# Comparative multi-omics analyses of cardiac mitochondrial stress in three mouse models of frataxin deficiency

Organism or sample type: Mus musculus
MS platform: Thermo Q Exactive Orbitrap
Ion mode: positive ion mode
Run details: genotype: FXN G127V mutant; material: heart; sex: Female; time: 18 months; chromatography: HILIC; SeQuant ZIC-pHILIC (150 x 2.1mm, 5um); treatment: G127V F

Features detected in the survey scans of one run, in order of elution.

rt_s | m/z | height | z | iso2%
651 | 157.061 | 1.8e5 | - | -
651 | 76.040 | 1.6e5 | - | -
651 | 737.613 | 1.4e5 | 2 | -
651 | 227.103 | 1.1e5 | - | -
651 | 76.041 | 1.1e5 | - | -
651 | 157.074 | 9.3e4 | - | -
651 | 524.059 | 9.2e4 | - | -
651 | 131.118 | 8.3e4 | - | -
651 | 72.081 | 6.9e4 | - | -
651 | 163.075 | 5.5e4 | - | -
651 | 220.040 | 5.3e4 | - | -
651 | 167.093 | 5.2e4 | - | -
651 | 621.043 | 4.2e4 | - | -
651 | 174.076 | 4.1e4 | - | -
652 | 349.118 | 4.1e5 | - | -
652 | 161.128 | 2.9e5 | - | -
652 | 133.066 | 1.2e5 | - | -
652 | 428.037 | 1.2e5 | - | -
652 | 683.090 | 1.1e5 | 2 | -
652 | 175.108 | 8.7e4 | - | -
652 | 227.104 | 7.8e4 | - | -
652 | 233.059 | 6.8e4 | - | -
652 | 269.136 | 6.3e4 | - | -
652 | 469.071 | 6.0e4 | - | -
652 | 123.051 | 5.9e4 | - | -
652 | 156.072 | 5.8e4 | - | -
652 | 156.083 | 5.5e4 | - | -
652 | 250.086 | 5.2e4 | - | -
652 | 156.066 | 4.2e4 | - | -
653 | 239.139 | 1.4e5 | - | -
653 | 675.603 | 1.2e5 | 2 | -
653 | 371.551 | 1.1e5 | - | -
653 | 246.156 | 8.5e4 | - | -
653 | 200.068 | 8.3e4 | - | -
653 | 724.083 | 8.0e4 | - | -
653 | 294.130 | 7.5e4 | - | -
653 | 284.080 | 6.3e4 | - | -
653 | 364.117 | 5.2e4 | - | -
653 | 166.027 | 4.8e4 | - | -
654 | 148.061 | 2.6e5 | - | -
